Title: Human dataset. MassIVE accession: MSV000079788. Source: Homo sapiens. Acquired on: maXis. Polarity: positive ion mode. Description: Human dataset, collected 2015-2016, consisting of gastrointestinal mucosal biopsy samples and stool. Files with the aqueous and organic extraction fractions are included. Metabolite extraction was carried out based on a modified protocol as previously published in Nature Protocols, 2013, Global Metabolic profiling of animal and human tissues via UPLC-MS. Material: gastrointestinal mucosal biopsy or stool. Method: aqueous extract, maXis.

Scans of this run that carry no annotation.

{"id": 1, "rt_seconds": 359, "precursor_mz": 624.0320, "ms2": [[475.9937,3],[477.9894,5],[540.0049,12],[558.0153,4],[622.0283,100]]}

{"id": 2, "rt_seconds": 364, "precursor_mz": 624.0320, "ms2": [[393.9713,3],[455.9862,3],[475.9950,4],[477.9898,5],[540.0059,11],[558.0161,5],[622.0285,100]]}

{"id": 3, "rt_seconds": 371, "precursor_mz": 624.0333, "ms2": [[475.9951,3],[477.9890,5],[540.0048,12],[558.0168,5],[622.0284,100],[624.0305,3]]}

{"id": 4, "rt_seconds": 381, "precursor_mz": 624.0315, "ms2": [[393.9713,3],[475.9944,4],[477.9891,5],[540.0053,12],[558.0152,4],[622.0281,100]]}

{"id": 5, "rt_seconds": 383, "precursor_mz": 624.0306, "ms2": [[393.9696,3],[475.9950,4],[477.9896,5],[540.0041,11],[558.0162,4],[622.0283,100]]}

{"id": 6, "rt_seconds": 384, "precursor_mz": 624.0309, "ms2": [[393.9698,4],[455.9859,4],[477.9892,6],[540.0054,15],[558.0159,4],[622.0284,100]]}

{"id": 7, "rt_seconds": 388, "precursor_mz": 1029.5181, "ms2": [[110.0723,45],[120.0809,100],[191.1170,49],[217.0784,56],[229.0997,59],[354.1400,47],[376.1675,79],[490.2503,45],[755.4054,46],[898.4615,56]]}

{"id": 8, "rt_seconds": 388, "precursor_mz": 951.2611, "ms2": [[120.0808,100],[159.0907,40],[186.1244,35],[229.0994,55],[270.1081,44],[272.1076,56],[341.1418,67],[400.1523,40],[441.2075,34],[489.2611,38]]}

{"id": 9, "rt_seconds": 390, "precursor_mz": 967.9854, "ms2": [[129.1012,100],[136.0743,42],[158.0978,18],[169.0966,17],[228.1716,29],[240.1338,17],[253.0983,17],[337.1499,17],[356.2298,16],[622.0186,16]]}

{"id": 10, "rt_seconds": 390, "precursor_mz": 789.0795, "ms2": [[110.0712,40],[120.0807,39],[129.1015,100],[130.0645,33],[136.0745,60],[143.1178,23],[159.0922,37],[186.1254,23],[223.1086,23],[678.3669,22]]}

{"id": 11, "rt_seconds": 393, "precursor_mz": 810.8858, "ms2": [[110.0716,83],[120.0817,34],[129.1020,100],[136.0754,60],[138.0620,30],[159.0919,46],[171.1109,30],[187.1092,28],[199.1107,35],[296.1436,46]]}

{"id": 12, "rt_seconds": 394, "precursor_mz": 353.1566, "ms2": [[210.9216,21],[226.9774,9],[245.9387,10],[257.8493,10],[272.9140,10],[278.9639,10],[288.9880,10],[291.0759,11],[312.9375,12],[353.1566,100]]}

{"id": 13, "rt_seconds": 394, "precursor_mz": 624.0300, "ms2": [[475.9919,3],[477.9886,5],[540.0055,13],[558.0147,4],[622.0287,100],[624.0332,3]]}

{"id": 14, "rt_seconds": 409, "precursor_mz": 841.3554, "ms2": [[110.0687,30],[120.0792,34],[129.1008,100],[136.0759,53],[159.0891,31],[186.0884,39],[187.0808,33],[235.1167,31],[242.1487,29],[565.3099,30]]}

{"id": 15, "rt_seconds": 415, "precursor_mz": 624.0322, "ms2": [[393.9724,4],[475.9937,4],[477.9872,6],[540.0060,14],[558.0153,5],[622.0287,100],[624.0328,3]]}

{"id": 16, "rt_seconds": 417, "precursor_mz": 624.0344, "ms2": [[475.9920,3],[477.9884,4],[540.0057,12],[558.0179,4],[622.0284,100]]}

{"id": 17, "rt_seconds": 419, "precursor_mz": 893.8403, "ms2": [[110.0705,71],[120.0814,79],[129.1010,100],[136.0735,32],[159.0888,50],[183.1144,30],[209.1005,33],[212.1023,39],[225.0997,32],[308.1725,32]]}

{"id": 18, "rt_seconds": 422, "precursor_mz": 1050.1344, "ms2": [[129.1057,33],[159.0709,35],[199.1065,43],[244.0918,100],[246.1017,29],[302.0979,34],[357.1403,50],[425.2002,40],[470.2226,29],[487.2494,36]]}

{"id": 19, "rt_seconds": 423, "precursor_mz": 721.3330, "ms2": [[110.0718,100],[120.0820,51],[129.1010,80],[141.1017,34],[209.1009,26],[228.1362,27],[237.1334,24],[284.1264,33],[401.2455,24],[654.3444,27]]}

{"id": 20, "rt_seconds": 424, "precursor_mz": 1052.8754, "ms2": [[120.0807,84],[129.1010,38],[136.0726,36],[197.1260,39],[227.1077,45],[235.1062,37],[244.0932,100],[246.1087,68],[357.1418,83],[425.2070,38]]}

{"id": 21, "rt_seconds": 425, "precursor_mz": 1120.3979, "ms2": [[120.0799,50],[129.1013,64],[199.1093,45],[227.1021,42],[229.0798,53],[244.0935,100],[246.1092,56],[357.1391,81],[470.2242,75],[471.2267,50]]}

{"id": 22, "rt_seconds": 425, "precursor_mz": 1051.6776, "ms2": [[120.0812,80],[129.1021,45],[136.0737,58],[199.1073,60],[226.0816,41],[227.1032,50],[244.0913,100],[245.1268,39],[357.1408,50],[470.2232,58]]}

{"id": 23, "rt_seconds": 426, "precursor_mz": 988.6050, "ms2": [[120.0785,81],[133.0614,42],[136.0744,81],[159.0919,46],[199.0682,47],[201.1224,41],[229.0816,40],[229.1106,41],[244.0955,100],[470.2216,46]]}

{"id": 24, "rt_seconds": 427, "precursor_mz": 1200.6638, "ms2": [[120.0804,94],[129.1012,41],[133.0588,39],[227.0984,32],[229.0806,56],[244.0914,100],[312.1545,31],[357.1377,43],[374.1701,39],[470.2211,30]]}

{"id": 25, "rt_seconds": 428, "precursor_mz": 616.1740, "ms2": [[110.0738,4],[129.1031,5],[498.1522,5],[555.1636,4],[557.1641,54],[558.1664,18],[559.1608,4],[559.1705,5],[614.1766,9],[616.1741,100]]}

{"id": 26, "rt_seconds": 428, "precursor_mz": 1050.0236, "ms2": [[120.0805,56],[129.1038,57],[159.0790,44],[199.1084,54],[229.0814,58],[231.0977,46],[244.0935,100],[246.1062,55],[357.1717,46],[488.2254,49]]}

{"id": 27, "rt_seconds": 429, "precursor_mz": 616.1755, "ms2": [[498.1490,3],[499.1518,1],[543.1476,3],[555.1662,3],[557.1629,40],[558.1676,19],[559.1632,3],[614.1787,6],[616.1755,100]]}

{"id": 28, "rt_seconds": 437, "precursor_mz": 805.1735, "ms2": [[120.0791,74],[129.1013,94],[130.0637,50],[136.0779,56],[141.1000,44],[159.0923,100],[187.1403,36],[213.0867,30],[524.2904,29],[622.0289,34]]}

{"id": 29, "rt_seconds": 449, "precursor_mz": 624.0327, "ms2": [[393.9698,4],[475.9929,3],[477.9883,5],[540.0051,13],[541.0112,3],[558.0147,5],[622.0282,100],[624.0322,3]]}

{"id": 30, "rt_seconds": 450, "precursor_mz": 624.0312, "ms2": [[393.9686,5],[477.9883,6],[540.0049,16],[558.0164,6],[622.0287,100]]}

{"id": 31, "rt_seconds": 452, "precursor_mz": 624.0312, "ms2": [[477.9876,4],[540.0052,11],[558.0138,4],[622.0284,100],[624.0342,3]]}

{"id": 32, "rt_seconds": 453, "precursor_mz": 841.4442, "ms2": [[110.0725,47],[120.0821,45],[129.1007,100],[136.0762,30],[186.0880,30],[199.1009,36],[331.1400,31],[339.1979,34],[581.3421,28],[769.4301,30]]}

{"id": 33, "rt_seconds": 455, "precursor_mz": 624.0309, "ms2": [[477.9878,5],[540.0054,12],[558.0136,4],[622.0291,100]]}

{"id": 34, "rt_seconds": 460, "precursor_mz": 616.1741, "ms2": [[352.9494,6],[393.9795,7],[498.1490,6],[512.1851,6],[543.1317,6],[557.1611,53],[558.1611,23],[573.1404,6],[614.1776,7],[616.1729,100]]}

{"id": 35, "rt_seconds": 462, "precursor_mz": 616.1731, "ms2": [[409.8545,7],[414.5011,7],[452.8199,6],[498.1446,6],[499.1385,6],[557.1603,39],[558.1631,16],[559.1629,17],[614.1798,17],[616.1729,100]]}

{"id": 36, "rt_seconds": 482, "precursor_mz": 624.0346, "ms2": [[455.9874,4],[475.9956,4],[477.9910,6],[540.0043,11],[558.0142,6],[622.0284,100],[624.0321,3]]}

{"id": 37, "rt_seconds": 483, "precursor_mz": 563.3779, "ms2": [[234.8769,7],[302.8528,8],[316.3481,7],[339.9330,8],[375.2307,8],[381.8831,10],[408.8922,8],[417.8629,8],[502.4042,8],[563.3745,100]]}

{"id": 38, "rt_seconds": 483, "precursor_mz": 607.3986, "ms2": [[110.0749,7],[132.9859,7],[214.1017,7],[302.1313,7],[307.0930,7],[354.8851,8],[387.0028,8],[446.4056,8],[521.0057,7],[607.4012,100]]}

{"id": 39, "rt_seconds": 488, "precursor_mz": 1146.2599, "ms2": [[120.0817,73],[189.0629,43],[243.1388,44],[255.0985,100],[273.1056,71],[302.1488,40],[358.1968,44],[386.1894,78],[598.2670,66],[669.3026,51]]}

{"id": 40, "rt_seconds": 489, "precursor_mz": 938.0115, "ms2": [[120.0812,100],[129.1031,48],[189.0689,50],[255.0976,73],[273.1062,60],[360.2289,47],[364.1497,51],[386.1940,58],[387.1929,50],[669.3156,41]]}

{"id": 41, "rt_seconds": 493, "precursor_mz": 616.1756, "ms2": [[256.1075,11],[349.1944,11],[390.9083,11],[494.9247,12],[540.0287,17],[547.4213,11],[557.1603,32],[558.1608,12],[614.1984,11],[616.1743,100]]}

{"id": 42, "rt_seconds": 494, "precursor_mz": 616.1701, "ms2": [[190.9787,19],[308.9582,17],[460.0354,17],[491.9273,17],[497.5670,17],[510.2996,17],[557.1643,42],[558.1518,20],[611.2070,18],[616.1752,100]]}

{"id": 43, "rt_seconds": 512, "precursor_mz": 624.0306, "ms2": [[455.9886,3],[475.9945,4],[477.9896,6],[540.0062,14],[558.0144,4],[622.0294,100],[624.0305,3]]}

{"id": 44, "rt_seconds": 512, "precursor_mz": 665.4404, "ms2": [[366.6831,9],[434.8549,10],[436.1508,8],[444.9816,9],[462.8830,9],[517.7087,8],[590.1463,8],[622.0296,75],[623.0270,22],[665.4402,100]]}

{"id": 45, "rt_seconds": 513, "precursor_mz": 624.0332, "ms2": [[331.9519,3],[393.9717,3],[455.9890,4],[477.9891,5],[540.0062,12],[558.0166,5],[622.0287,100]]}

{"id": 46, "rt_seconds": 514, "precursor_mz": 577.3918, "ms2": [[184.0756,15],[331.2198,10],[366.2601,8],[397.9121,8],[419.3412,9],[437.2653,8],[449.1970,12],[487.7606,8],[514.2277,8],[577.3891,100]]}

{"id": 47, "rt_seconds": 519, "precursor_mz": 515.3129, "ms2": [[104.1072,47],[146.9819,19],[184.0723,9],[212.0518,5],[313.2733,24],[459.2466,100],[460.2504,12],[478.3286,13],[485.7715,7],[515.3129,7]]}

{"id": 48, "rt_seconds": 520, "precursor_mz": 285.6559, "ms2": [[104.1068,40],[118.9193,36],[125.0002,61],[130.9972,27],[136.9305,88],[162.9448,47],[180.9566,37],[184.0739,100],[192.9567,50],[210.9648,38]]}

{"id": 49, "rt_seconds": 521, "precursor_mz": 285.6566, "ms2": [[104.1085,53],[112.9911,45],[118.9182,19],[136.9324,50],[154.9409,52],[162.9460,44],[166.0615,22],[172.9544,20],[184.0736,100],[192.9573,42]]}

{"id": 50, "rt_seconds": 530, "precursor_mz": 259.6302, "ms2": [[102.9228,8],[118.9196,37],[136.9306,100],[154.9401,27],[162.9463,9],[172.9497,21],[174.9504,6],[176.9600,10],[192.9547,12],[210.9646,17]]}

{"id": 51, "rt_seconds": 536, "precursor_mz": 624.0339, "ms2": [[455.9885,3],[475.9938,4],[477.9900,5],[540.0051,14],[558.0146,4],[622.0286,100],[624.0308,3]]}

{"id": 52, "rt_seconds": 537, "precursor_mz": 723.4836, "ms2": [[104.1024,8],[118.8655,7],[182.9865,6],[305.8947,6],[388.1472,6],[389.1045,6],[477.2393,6],[477.6820,6],[585.9863,8],[723.4854,100]]}

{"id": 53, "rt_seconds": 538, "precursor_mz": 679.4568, "ms2": [[104.1035,8],[283.1115,5],[316.0512,5],[460.8216,5],[488.0202,7],[580.9770,5],[622.0226,11],[644.0825,7],[666.2411,5],[679.4574,100]]}

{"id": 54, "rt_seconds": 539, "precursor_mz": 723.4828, "ms2": [[117.0864,11],[135.0967,13],[246.0015,11],[335.7120,12],[449.2911,11],[556.2813,11],[558.7907,11],[623.0485,15],[641.3529,11],[723.4839,100]]}

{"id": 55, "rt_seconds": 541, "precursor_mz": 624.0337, "ms2": [[393.9734,4],[455.9884,3],[475.9965,3],[477.9891,5],[540.0081,13],[558.0151,4],[622.0291,100],[624.0339,3]]}

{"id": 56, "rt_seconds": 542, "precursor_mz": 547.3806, "ms2": [[184.0728,19],[203.1388,8],[238.0261,7],[322.9058,6],[372.9099,6],[460.2251,7],[460.4883,6],[475.2009,7],[477.2247,9],[547.3793,100]]}

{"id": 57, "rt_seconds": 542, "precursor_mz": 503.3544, "ms2": [[195.1906,4],[286.9215,3],[339.2861,4],[379.2820,4],[438.2522,3],[442.2295,4],[444.8304,3],[459.2393,11],[460.2556,6],[503.3538,100]]}

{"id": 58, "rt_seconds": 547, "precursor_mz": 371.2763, "ms2": [[186.9000,7],[229.9739,7],[275.2140,7],[290.9845,7],[296.1882,8],[304.9207,7],[331.9519,9],[334.9392,9],[355.9541,13],[371.2763,100]]}

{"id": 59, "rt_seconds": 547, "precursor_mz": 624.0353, "ms2": [[393.9684,5],[455.9878,3],[475.9939,3],[477.9880,5],[540.0067,14],[558.0181,5],[622.0284,100]]}

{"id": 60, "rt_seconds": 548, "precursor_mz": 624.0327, "ms2": [[477.9865,5],[540.0056,12],[558.0151,4],[622.0286,100]]}

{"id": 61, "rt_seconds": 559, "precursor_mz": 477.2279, "ms2": [[107.0866,12],[136.0630,13],[136.9297,18],[136.9932,12],[234.9991,12],[261.9500,14],[308.2871,16],[339.2895,100],[341.3085,22],[424.9024,12]]}

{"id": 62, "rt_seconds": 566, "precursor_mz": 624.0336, "ms2": [[393.9718,4],[475.9954,4],[477.9891,6],[540.0038,15],[558.0159,5],[622.0289,100],[624.0327,4]]}

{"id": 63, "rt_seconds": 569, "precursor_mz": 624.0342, "ms2": [[393.9680,3],[477.9887,6],[540.0045,12],[558.0149,4],[622.0287,100],[624.0314,3]]}

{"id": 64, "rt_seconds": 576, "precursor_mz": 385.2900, "ms2": [[160.9443,9],[175.1227,8],[224.9911,8],[259.9888,9],[278.8645,8],[297.2853,8],[302.2333,8],[321.2143,16],[360.2518,8],[385.2929,100]]}

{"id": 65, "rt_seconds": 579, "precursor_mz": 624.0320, "ms2": [[393.9700,3],[475.9910,5],[477.9879,7],[540.0053,12],[558.0148,5],[622.0287,100]]}

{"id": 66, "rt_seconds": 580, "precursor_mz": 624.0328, "ms2": [[393.9714,3],[475.9949,5],[477.9890,6],[540.0058,13],[558.0162,5],[622.0291,100],[624.0311,3]]}

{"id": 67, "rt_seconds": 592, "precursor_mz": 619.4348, "ms2": [[331.9561,10],[393.9713,15],[413.9765,15],[415.9691,18],[455.9890,14],[475.9927,27],[477.9892,40],[540.0048,100],[558.0157,36],[619.4335,14]]}

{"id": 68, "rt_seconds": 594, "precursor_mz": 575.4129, "ms2": [[95.0799,8],[155.0060,9],[227.9681,8],[232.9927,10],[331.2415,9],[394.2166,8],[474.0652,9],[523.2296,8],[535.0361,8],[575.4100,100]]}

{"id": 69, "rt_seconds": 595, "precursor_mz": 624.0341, "ms2": [[393.9695,3],[455.9870,3],[477.9881,6],[540.0050,15],[558.0162,5],[622.0289,100]]}

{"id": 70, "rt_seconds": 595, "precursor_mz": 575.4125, "ms2": [[184.0787,14],[281.8669,10],[301.8528,10],[306.9885,9],[314.7644,9],[318.8274,10],[380.2596,9],[454.2018,11],[553.2246,10],[575.4124,100]]}

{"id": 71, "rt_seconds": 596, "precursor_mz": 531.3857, "ms2": [[145.0037,8],[150.9422,13],[207.2125,8],[306.9710,8],[317.8012,8],[319.8232,8],[360.2593,8],[370.8181,8],[457.3247,8],[531.3833,100]]}

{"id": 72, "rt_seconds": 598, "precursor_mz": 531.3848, "ms2": [[111.9643,12],[150.9477,17],[205.9452,11],[220.9848,12],[223.8997,11],[299.1927,11],[474.9583,12],[475.2199,20],[477.7078,11],[531.3825,100]]}

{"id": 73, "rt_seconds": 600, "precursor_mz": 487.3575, "ms2": [[150.9445,14],[206.9747,8],[227.0795,8],[275.7953,9],[356.3977,9],[373.3171,10],[380.8260,10],[384.2046,11],[443.2156,8],[487.3590,100]]}

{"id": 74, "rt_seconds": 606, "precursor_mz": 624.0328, "ms2": [[475.9919,4],[477.9885,6],[540.0056,14],[558.0162,4],[622.0284,100]]}

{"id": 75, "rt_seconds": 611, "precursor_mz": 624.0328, "ms2": [[455.9868,4],[475.9941,3],[477.9904,7],[540.0049,15],[558.0145,5],[622.0286,100],[624.0322,4]]}

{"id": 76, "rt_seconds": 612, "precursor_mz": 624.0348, "ms2": [[393.9712,4],[413.9793,3],[455.9874,3],[475.9937,4],[477.9911,5],[540.0059,13],[558.0185,7],[622.0293,100],[624.0317,4]]}

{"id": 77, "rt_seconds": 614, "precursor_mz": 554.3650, "ms2": [[184.0697,43],[199.0636,18],[203.1117,26],[337.9145,18],[359.7649,18],[393.8338,17],[410.9477,20],[435.9473,18],[468.5008,21],[554.3698,100]]}

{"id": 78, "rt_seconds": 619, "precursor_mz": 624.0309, "ms2": [[393.9691,4],[455.9870,3],[475.9957,4],[477.9895,6],[540.0072,12],[558.0182,4],[622.0289,100]]}

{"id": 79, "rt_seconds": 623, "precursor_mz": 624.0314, "ms2": [[393.9691,4],[455.9867,3],[477.9893,5],[540.0061,15],[558.0154,5],[622.0283,100]]}

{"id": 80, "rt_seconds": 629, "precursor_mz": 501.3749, "ms2": [[257.2458,10],[319.9264,10],[329.9063,10],[333.0914,11],[350.7545,10],[354.9152,11],[376.1991,10],[376.7590,14],[413.8732,10],[501.3756,100]]}

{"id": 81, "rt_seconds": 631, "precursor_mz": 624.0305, "ms2": [[393.9687,3],[477.9885,6],[540.0057,14],[558.0170,4],[622.0286,100]]}

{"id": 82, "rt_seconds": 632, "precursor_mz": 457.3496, "ms2": [[232.2033,13],[251.8445,13],[260.9938,10],[313.2043,25],[316.8626,10],[331.2144,12],[342.2972,16],[364.2096,10],[403.3052,13],[457.3463,100]]}

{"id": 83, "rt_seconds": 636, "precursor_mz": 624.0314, "ms2": [[393.9688,4],[475.9965,5],[477.9879,7],[540.0080,16],[558.0151,5],[622.0289,100],[624.0381,3]]}

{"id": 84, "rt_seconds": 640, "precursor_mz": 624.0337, "ms2": [[475.9940,4],[477.9897,7],[540.0065,12],[558.0176,5],[622.0292,100]]}

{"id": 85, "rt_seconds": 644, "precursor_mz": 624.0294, "ms2": [[393.9688,4],[475.9933,3],[477.9907,6],[540.0063,15],[541.0107,3],[558.0162,5],[622.0284,100]]}

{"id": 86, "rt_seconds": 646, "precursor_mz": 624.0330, "ms2": [[413.9788,3],[477.9913,7],[540.0065,14],[558.0135,5],[622.0295,100]]}

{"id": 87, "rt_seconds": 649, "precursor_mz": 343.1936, "ms2": [[107.0845,11],[111.9790,11],[153.0232,9],[165.0170,9],[183.0349,9],[191.0750,10],[223.0666,9],[229.0740,12],[287.2457,9],[343.1924,100]]}

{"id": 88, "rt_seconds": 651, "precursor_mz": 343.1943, "ms2": [[105.0011,9],[153.0216,10],[193.0520,12],[211.0658,14],[263.0952,9],[287.2336,12],[319.1937,19],[321.2224,9],[337.2036,15],[343.1928,100]]}

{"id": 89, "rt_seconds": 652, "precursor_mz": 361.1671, "ms2": [[140.9942,49],[164.9942,37],[167.0033,43],[177.0186,38],[185.0078,48],[191.0358,38],[223.0276,43],[319.1923,57],[320.1924,35],[337.2059,100]]}

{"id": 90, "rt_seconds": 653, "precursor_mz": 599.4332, "ms2": [[319.1932,95],[320.1971,27],[321.2247,8],[337.2050,100],[338.2086,27],[339.2024,11],[355.2140,15],[447.3071,6],[505.3275,7],[564.3778,5]]}

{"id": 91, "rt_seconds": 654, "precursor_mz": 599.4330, "ms2": [[303.2151,8],[319.1939,70],[320.1982,11],[337.2053,100],[338.2083,16],[339.2067,9],[343.1903,6],[355.2189,11],[447.2979,8],[505.3310,6]]}

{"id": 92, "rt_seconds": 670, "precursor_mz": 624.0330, "ms2": [[393.9707,3],[475.9932,3],[477.9878,5],[540.0053,10],[558.0178,4],[622.0294,100]]}

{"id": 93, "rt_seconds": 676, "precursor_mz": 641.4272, "ms2": [[153.0645,13],[266.7615,11],[295.2025,11],[301.2056,11],[360.1572,10],[417.1635,10],[427.7045,12],[454.1381,12],[525.6862,10],[641.4357,100]]}

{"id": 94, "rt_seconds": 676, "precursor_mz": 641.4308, "ms2": [[117.0906,10],[214.9350,10],[217.0263,9],[231.0372,9],[319.2608,9],[345.2127,11],[346.2044,10],[363.2152,12],[438.3475,10],[641.4286,100]]}

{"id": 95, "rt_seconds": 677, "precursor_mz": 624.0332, "ms2": [[477.9922,6],[540.0051,13],[541.0093,3],[558.0172,5],[622.0286,100]]}

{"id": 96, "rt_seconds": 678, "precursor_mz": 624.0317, "ms2": [[393.9706,3],[477.9901,5],[540.0045,16],[558.0155,6],[622.0283,100]]}

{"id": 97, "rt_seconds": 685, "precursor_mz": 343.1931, "ms2": [[194.9821,15],[223.0985,18],[305.2303,13],[319.1851,23],[321.2115,63],[321.8765,13],[322.2110,16],[323.2123,15],[339.2189,100],[340.2219,32]]}

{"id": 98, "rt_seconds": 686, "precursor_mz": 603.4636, "ms2": [[319.1976,10],[321.2095,93],[322.2121,26],[323.2035,6],[337.2021,11],[339.2194,100],[340.2212,20],[357.2344,22],[358.2328,5],[359.2502,4]]}

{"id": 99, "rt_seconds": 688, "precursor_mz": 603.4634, "ms2": [[319.1943,10],[321.2101,77],[322.2129,22],[323.2153,4],[337.2000,10],[339.2200,100],[340.2220,32],[341.2227,7],[357.2322,30],[358.2361,7]]}

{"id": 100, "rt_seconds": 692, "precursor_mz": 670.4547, "ms2": [[165.0349,9],[226.0430,10],[305.2440,9],[313.0155,11],[389.1868,10],[447.2892,11],[539.9942,11],[622.0278,56],[623.0345,10],[670.4495,100]]}
